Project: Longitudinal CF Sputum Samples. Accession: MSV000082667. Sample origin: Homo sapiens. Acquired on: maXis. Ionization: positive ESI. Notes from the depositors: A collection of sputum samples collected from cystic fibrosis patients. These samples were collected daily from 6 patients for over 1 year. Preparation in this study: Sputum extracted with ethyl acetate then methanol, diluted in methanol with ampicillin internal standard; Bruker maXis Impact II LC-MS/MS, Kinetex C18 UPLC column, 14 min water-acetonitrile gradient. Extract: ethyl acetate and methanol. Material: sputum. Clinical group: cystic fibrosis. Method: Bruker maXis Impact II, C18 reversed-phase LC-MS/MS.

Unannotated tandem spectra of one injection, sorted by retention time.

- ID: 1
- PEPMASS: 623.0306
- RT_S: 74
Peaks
393.9714 23
475.9956 30
477.9897 43
540.0103 100
558.0275 48
623.0326 67

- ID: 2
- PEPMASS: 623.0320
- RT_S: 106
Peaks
393.9669 28
475.9915 35
477.9877 54
540.0066 88
558.0126 31
623.0302 100

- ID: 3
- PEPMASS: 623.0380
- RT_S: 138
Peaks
393.9754 37
455.9854 33
477.9955 41
540.0045 100
558.0216 50

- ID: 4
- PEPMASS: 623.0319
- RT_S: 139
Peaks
416.9596 28
475.9859 49
540.0091 100
558.0366 25
623.0347 80

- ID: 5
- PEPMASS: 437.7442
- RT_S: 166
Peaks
70.0601 56
98.0558 23
110.0652 9
126.0520 27
127.0830 100
129.0988 28
147.0760 9
155.0789 71
167.1122 6
186.1234 22
195.1104 11
227.1029 6
244.1277 52
252.1300 8
283.1764 51
284.1815 10
360.7110 8
380.2304 43
381.2325 5

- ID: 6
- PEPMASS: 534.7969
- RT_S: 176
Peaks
70.0605 32
84.0719 5
98.0549 18
110.0669 6
126.0516 23
127.0836 67
129.1004 23
136.0716 9
147.0752 10
155.0790 100
156.0855 8
167.1135 13
177.1041 7
186.1239 9
195.1116 23
227.1018 6
244.1284 42
252.1341 24
283.1766 30
293.1623 5
323.1970 6
360.7029 9
372.2273 7
380.2316 60
381.2328 23
382.2238 6
457.7601 5
477.2820 23
478.2865 7
526.3030 16
527.3040 7

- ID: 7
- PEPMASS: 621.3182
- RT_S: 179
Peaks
129.1001 34
244.1208 47
376.2155 38
477.9875 46
539.9991 100
558.0174 48

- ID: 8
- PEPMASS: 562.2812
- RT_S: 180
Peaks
70.0595 19
116.0650 5
126.0523 13
127.0831 28
129.0954 6
155.0792 100
156.0836 8
167.1146 9
183.0683 7
195.1107 20
213.1224 52
245.1100 5
252.1339 56
253.1335 5
266.1131 12
267.1168 5
310.1768 66
311.1797 15
312.1777 6
349.1861 28
350.1886 10
407.2294 40
408.2349 9
409.2405 6

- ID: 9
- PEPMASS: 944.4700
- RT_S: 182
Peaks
141.0643 4
147.0711 5
159.0753 5
169.0943 6
212.1044 3
215.1346 5
230.1113 4
231.0927 4
243.1347 4
248.1214 8
270.1446 12
271.1538 5
287.1355 6
300.1587 3
365.1844 6
381.1726 6
383.1941 15
384.2018 4
398.2058 7
400.2138 4
416.2165 100
417.2189 28
418.2231 6
493.2393 5
511.2563 13
529.2633 6
544.2759 4
680.3474 4
697.3511 3
798.4009 3
799.4010 3
944.4609 5

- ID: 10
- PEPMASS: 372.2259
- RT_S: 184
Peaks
84.0753 22
101.1036 5
110.0651 4
129.0988 100
130.0992 4
139.0828 5
195.1162 5
222.1247 4
240.1332 18
243.1712 4
258.1478 8
260.1967 6
335.2127 6

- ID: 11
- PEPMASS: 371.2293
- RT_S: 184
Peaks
84.0403 6
84.0768 35
86.0913 6
101.1026 4
129.0983 100
130.1028 5
222.1217 5
240.1343 15
241.1505 6
258.1477 8
371.2346 4

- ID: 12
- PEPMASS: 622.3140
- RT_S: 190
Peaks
203.1006 100
231.0939 35
266.1100 15
455.9911 18
475.9824 20
540.0029 41
558.0134 25

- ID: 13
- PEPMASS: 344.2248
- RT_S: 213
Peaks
76.0348 6
84.0769 38
86.0913 57
87.0501 7
128.1042 11
129.0989 100
130.0981 5
130.9998 6
155.1131 15
157.1326 14
173.1260 80
174.1306 10
183.1079 8
183.1314 5
189.1232 7
197.1613 8
200.1253 6
201.1223 10
228.1334 16
228.1695 18
281.1985 7
285.2298 6
295.2166 5
299.2080 6

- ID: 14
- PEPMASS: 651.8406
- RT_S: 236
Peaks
70.0595 12
84.0769 35
86.0908 16
102.0531 8
115.0840 6
129.0993 100
130.0837 10
147.1105 7
173.1261 48
174.1274 6
185.0937 7
185.1627 8
187.0707 13
200.1353 9
201.1217 19
213.0860 18
219.1135 7
227.0999 6
240.1317 21
258.1077 15
261.1577 21
271.1768 6
301.1497 7
315.1643 7
329.1485 8
342.1311 20
357.2163 7
386.1994 10
390.1992 6
416.2091 7
429.2461 6
457.2397 7
470.2295 9
472.2446 6
584.3289 8
586.3177 6

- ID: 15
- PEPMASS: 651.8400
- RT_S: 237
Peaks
70.0593 14
84.0753 39
85.0763 6
86.0908 20
102.0517 6
120.0755 11
129.0983 100
130.0888 10
155.1158 6
159.0732 8
173.1260 58
185.0911 11
187.0686 9
200.1386 18
201.1208 7
202.1274 5
210.1607 5
213.0856 25
213.1645 7
226.1184 6
229.1181 5
240.1358 15
241.1359 7
244.1316 5
258.1081 15
261.1550 8
272.1579 5
310.1793 6
337.1494 5
342.1300 12
357.2176 8
386.2060 13
457.2417 8
470.2225 11
569.2977 7
586.3248 8

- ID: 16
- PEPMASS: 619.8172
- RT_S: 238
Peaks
70.0594 13
84.0401 12
84.0768 27
85.0798 5
86.0906 20
87.0520 9
102.0490 15
120.0785 14
129.0992 100
130.1029 10
133.0580 25
155.1177 11
173.1272 59
182.1287 6
185.0923 14
187.0682 9
200.1371 18
201.1240 24
213.0856 23
227.0643 11
240.1342 24
241.1355 6
258.1036 8
271.1733 9
272.1561 9
342.1291 23
373.1690 7
386.2081 14
429.2484 7
457.2391 10
458.2430 6
470.2203 10
471.2930 8
540.0131 14
569.2970 8
586.3301 6

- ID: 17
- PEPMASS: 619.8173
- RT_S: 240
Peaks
70.0599 17
72.0758 8
84.0404 10
84.0759 24
86.0920 12
102.0509 7
120.0764 16
129.0986 100
130.1036 8
133.0597 30
155.1143 9
173.1288 58
174.1288 10
185.0875 14
187.0685 10
200.1372 13
201.1209 22
213.0850 32
227.0668 14
240.1354 13
258.1111 7
271.1724 6
329.1459 6
342.1314 18
355.1594 6
359.1528 6
386.2071 12
387.2079 7
429.2483 7
457.2401 11
458.2502 7
470.2283 7
471.2981 8
540.0062 11
569.2961 7
586.3271 10

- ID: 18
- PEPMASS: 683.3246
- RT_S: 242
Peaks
70.0602 6
88.0347 3
129.0649 4
133.0576 11
209.0527 3
212.1022 4
216.0976 8
226.0820 6
227.0679 10
229.1539 79
230.1577 6
244.0929 84
245.0963 5
282.1088 5
299.1334 4
301.1150 13
309.1217 7
310.1039 14
317.1454 8
327.1310 100
328.1236 9
342.2370 4
345.1412 61
346.1429 5
412.2228 5
440.2149 19
458.2189 3

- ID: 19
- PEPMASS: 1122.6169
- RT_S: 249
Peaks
212.1038 7
214.1175 14
221.0925 6
283.1395 10
298.1771 12
304.1523 21
305.1514 8
328.1647 16
396.2173 17
397.2277 6
411.2542 8
425.2174 9
480.2277 6
496.2586 34
497.2694 16
514.2859 100
515.2923 31
516.2966 6
564.3134 7
579.3391 5
581.3417 11
582.3413 7
592.3141 22
593.3026 8
609.3369 76
610.3427 30
627.3686 14
795.4576 23
819.4737 12
889.4683 5
906.5008 20
907.5112 12
1122.6144 16

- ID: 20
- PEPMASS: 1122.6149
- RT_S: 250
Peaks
169.1014 6
212.1051 5
214.1198 16
217.1180 13
282.1816 7
283.1394 8
298.1760 11
304.1548 8
328.1591 19
392.1895 5
396.2265 14
492.3266 7
496.2534 33
497.2534 10
510.2658 9
514.2863 100
515.2914 22
516.2995 10
575.2581 5
579.3513 10
581.3412 7
592.3047 6
609.3393 69
610.3407 18
611.3505 5
627.3766 14
628.3781 5
793.4080 5
795.4645 11
796.4724 7
906.5082 13
907.5122 5
1122.6130 30

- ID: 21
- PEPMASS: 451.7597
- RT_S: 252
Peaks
70.0597 21
72.0757 5
86.0906 41
87.0512 4
112.0815 3
113.0667 7
120.0768 10
121.0802 4
128.1031 10
157.0953 5
173.1266 100
174.1283 12
185.0997 17
186.0946 4
194.1275 6
195.1127 8
201.1210 4
205.1174 6
209.1374 4
212.1392 7
217.1342 5
237.1345 25
238.1369 9
254.1615 45
255.1694 8
259.1535 10
293.1646 5
302.1686 13
332.1701 4
333.1665 3
356.2056 7
359.2099 4
373.2340 14
384.2050 7
401.2328 15
429.2270 6

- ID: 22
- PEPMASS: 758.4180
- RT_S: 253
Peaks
70.0599 7
72.0749 3
84.0759 4
86.0915 15
129.0980 4
171.1095 4
173.0912 8
185.1629 3
187.1064 100
187.1422 4
188.1115 7
199.1052 5
201.0861 11
213.1586 4
270.1100 4
288.1566 13
300.1538 5
339.1353 4
357.1411 5
383.2345 4
428.2531 4
460.2353 4
470.2306 5
527.3199 5
529.3027 4
628.3571 4

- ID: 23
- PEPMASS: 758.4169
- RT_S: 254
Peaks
70.0595 13
72.0771 5
84.0760 9
86.0914 12
102.0518 5
120.0743 4
129.0985 4
171.1111 5
173.0918 7
187.1066 100
188.1108 13
201.0852 14
270.1121 6
284.1606 5
288.1073 5
288.1571 10
339.1302 6
399.1953 4
399.2196 6
442.2233 4
444.2395 4
470.2245 5
488.2302 5
589.2968 4
640.3970 5
741.4374 4

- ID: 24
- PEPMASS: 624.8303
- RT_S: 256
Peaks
86.0940 7
116.0700 5
120.0749 8
129.1013 12
136.0717 5
201.1209 7
245.0782 7
369.2597 6
452.2116 5
455.9866 5
477.9868 8
540.0082 19
622.0311 100
623.0317 16

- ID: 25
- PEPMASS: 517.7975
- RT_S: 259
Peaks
84.0389 18
84.0750 24
86.0922 23
90.0502 15
102.0513 26
103.0496 6
120.0775 100
121.0808 9
129.0996 34
155.0797 9
157.1297 5
173.1267 78
174.1283 15
177.1007 14
185.1281 7
186.1266 5
201.0854 54
201.1220 47
202.1257 10
205.0963 7
219.0983 5
228.1349 9
228.1701 13
242.1494 8
249.1240 5
277.1207 6
299.2104 8
300.1933 10
313.1928 5
313.2300 5
341.2174 6
361.2268 7
370.2460 16
371.2470 5
481.3174 8
499.3251 13

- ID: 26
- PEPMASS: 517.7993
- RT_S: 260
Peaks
72.0749 5
84.0395 35
84.0766 25
86.0917 23
90.0499 9
102.0509 34
103.0503 7
120.0772 100
121.0820 11
129.0991 50
130.1039 5
141.1002 5
155.0795 9
173.1266 86
174.1289 10
177.1013 11
182.1273 5
185.1278 10
186.1253 6
201.0853 44
201.1219 39
202.0852 5
202.1256 7
205.0970 8
228.1347 6
228.1708 10
231.1496 7
242.1500 7
249.1196 6
300.2021 6
361.2229 6
370.2484 9
398.2439 4
481.3194 8
489.3163 5
499.3236 13

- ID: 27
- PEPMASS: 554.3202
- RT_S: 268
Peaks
70.0603 14
86.0931 21
129.0966 3
183.1471 9
195.0795 4
213.0858 4
229.1549 100
230.1565 15

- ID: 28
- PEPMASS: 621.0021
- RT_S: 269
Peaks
86.0937 33
101.0681 35
129.0997 36
477.9863 42
540.0056 100
558.0380 32

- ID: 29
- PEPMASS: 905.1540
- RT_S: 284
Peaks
70.0605 15
86.0917 41
129.1008 15
130.0476 21
147.0748 29
159.0893 26
169.0946 14
169.1326 16
173.0905 22
197.1263 12
201.0862 25
217.0808 29
234.1077 100
238.1192 19
256.1291 34
284.1615 12
298.1540 16
300.1565 11
315.1822 19
351.2022 13
357.1450 11
369.2151 17
430.2314 33
468.2415 11
517.2759 11
527.2996 13
555.2940 13
558.2980 11
571.2713 11
589.2920 10
665.3715 15
683.3847 12
701.3478 30
829.4413 15
830.4427 10
903.4432 23

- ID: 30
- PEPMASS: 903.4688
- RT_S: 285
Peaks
86.0915 39
129.1009 18
130.0464 23
141.0991 14
147.0738 51
159.0911 16
169.0953 22
169.1310 14
197.1264 12
201.0867 14
217.0806 19
234.1070 100
235.1087 12
238.1181 24
256.1288 29
270.1458 14
284.1603 16
298.1551 14
315.1842 16
351.2037 14
357.1450 19
369.2134 22
400.2248 11
430.2320 27
460.2410 12
468.2461 16
517.2649 12
527.2995 15
555.2908 14
683.3879 17
692.8660 11
701.3449 27
702.3483 15
829.4401 18
830.4530 11
832.4058 13

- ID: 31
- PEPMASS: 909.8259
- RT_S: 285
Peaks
70.0608 11
86.0925 38
129.0988 20
130.0469 23
141.0987 10
147.0734 37
159.0878 22
169.0948 23
173.0890 17
197.1291 11
199.0699 12
201.0849 24
216.0975 13
217.0832 24
234.1082 100
235.1139 11
238.1164 23
256.1314 28
284.1589 11
298.1578 11
315.1826 21
342.2168 14
351.2070 11
357.1435 12
369.2106 14
430.2295 39
431.2390 10
470.2638 12
517.2623 11
527.2993 15
683.3938 11
701.3447 11
715.3623 14
832.3980 10
843.4592 10
903.4440 15

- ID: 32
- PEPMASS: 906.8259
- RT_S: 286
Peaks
84.0386 10
86.0914 31
129.1001 16
130.0467 21
141.1000 12
147.0734 56
159.0892 18
169.0957 24
169.1315 10
173.0887 24
201.0862 15
217.0813 22
234.1077 100
238.1196 27
256.1289 24
298.1555 14
315.1811 16
351.2034 15
357.1411 13
369.2137 21
430.2301 49
517.2626 12
527.3058 16
555.2941 14
558.2993 14
656.3589 10
665.3683 14
665.8636 15
683.3887 13
699.3751 10
701.3538 13
715.3611 23
741.4507 10
843.4528 14
903.4352 20
904.4474 12

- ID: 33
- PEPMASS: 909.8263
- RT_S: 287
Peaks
70.0605 15
72.0765 12
84.0763 15
86.0906 41
129.0998 20
130.0460 20
141.1008 12
147.0734 50
159.0903 30
169.0954 19
173.0899 10
199.0683 14
201.0850 18
217.0808 24
230.1490 9
234.1076 100
235.1107 12
238.1184 25
256.1293 34
268.1282 10
284.1603 20
298.1546 15
315.1808 21
351.2006 18
357.1430 15
369.2168 26
370.2202 11
414.2398 10
430.2302 35
470.2177 10
517.2615 10
528.3292 11
555.2950 19
715.3625 18
832.4028 10
903.4431 19

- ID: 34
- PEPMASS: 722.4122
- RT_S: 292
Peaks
86.0905 12
127.0484 11
129.0997 24
131.0780 11
171.0737 10
171.1096 13
186.1250 14
227.1136 16
228.1354 17
274.1194 11
341.2182 11
342.1414 10
368.2044 9
404.2508 14
417.1714 10
456.1883 12
480.2199 24
517.3360 9
526.2233 11
568.3002 9
569.2603 9
623.2841 100
624.2829 35
625.4048 11

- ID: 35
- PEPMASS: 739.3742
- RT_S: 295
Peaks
70.0595 22
72.0751 12
84.0393 5
91.0489 7
98.0573 5
101.0669 5
102.0543 4
118.0825 11
129.0986 4
136.0731 100
137.0764 9
172.0601 4
173.1265 10
181.0587 11
188.1012 4
198.1239 4
199.0720 10
201.1225 12
209.0913 4
216.1015 4
217.0807 40
226.1176 21
227.1187 4
235.1432 10
245.0764 12
281.1505 40
282.1552 7
313.1517 14
323.1726 12
410.2021 9
532.2747 4
555.3087 4
564.6422 4
653.8297 5
654.8416 5
729.8646 3

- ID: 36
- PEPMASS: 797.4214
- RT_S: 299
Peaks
70.0611 6
86.0920 13
116.0684 20
120.0764 5
169.1315 100
170.1347 17
197.1278 79
200.1347 5
213.1538 5
215.1349 6
231.1149 6
251.1351 7
259.1097 25
288.1376 6
312.1902 34
316.1283 39
317.1377 5
328.1289 5
345.1574 9
373.1518 89
374.1512 17
375.1511 5
458.2403 60
459.2465 13
486.2343 47
487.2363 13
488.2444 11
583.2835 10
654.3658 7

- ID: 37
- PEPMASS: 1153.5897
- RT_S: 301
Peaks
169.1309 19
211.1411 4
262.1047 6
326.1691 10
373.1563 11
454.2499 6
458.2499 8
459.2467 4
472.2410 100
473.2448 19
486.2332 22
487.2415 7
583.2905 5
654.3593 6
668.3637 23
669.3635 15
682.3636 8
683.3521 4

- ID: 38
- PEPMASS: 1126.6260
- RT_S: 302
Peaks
302.1746 5
384.1984 5
1126.6245 100

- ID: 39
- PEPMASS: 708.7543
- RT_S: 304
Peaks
84.0753 11
86.0915 100
129.0998 83
130.1044 7
143.1163 14
145.0570 8
183.1485 9
186.1230 42
199.1797 7
201.1227 32
227.1710 6
228.1332 40
229.1177 34
230.1184 10
242.1893 17
267.1783 6
285.1549 6
285.1920 14
299.2125 15
313.2249 17
341.2164 9
342.1779 13
342.2034 30
347.2311 9
352.1589 7
398.2334 11
404.2527 17
455.2924 6
496.2211 7
517.3340 12
553.2362 8
625.4026 10
684.3261 7
685.3364 8
687.4341 7
699.3367 8

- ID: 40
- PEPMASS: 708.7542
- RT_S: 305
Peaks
84.0764 7
86.0920 100
120.0643 5
129.0987 82
130.1003 5
143.1143 8
169.0949 6
171.1104 7
186.1227 25
201.1198 16
219.1371 10
228.1341 25
229.1165 31
242.1862 9
267.1752 5
269.1318 6
285.1979 6
299.2066 11
313.2243 15
341.2180 14
342.2036 27
347.2304 9
352.1600 10
370.1732 7
370.2446 5
398.2416 9
404.2492 15
498.2721 5
511.2878 6
517.3331 8
526.3323 6
553.2378 7
571.2477 8
625.4044 12
656.3406 6
699.3332 5
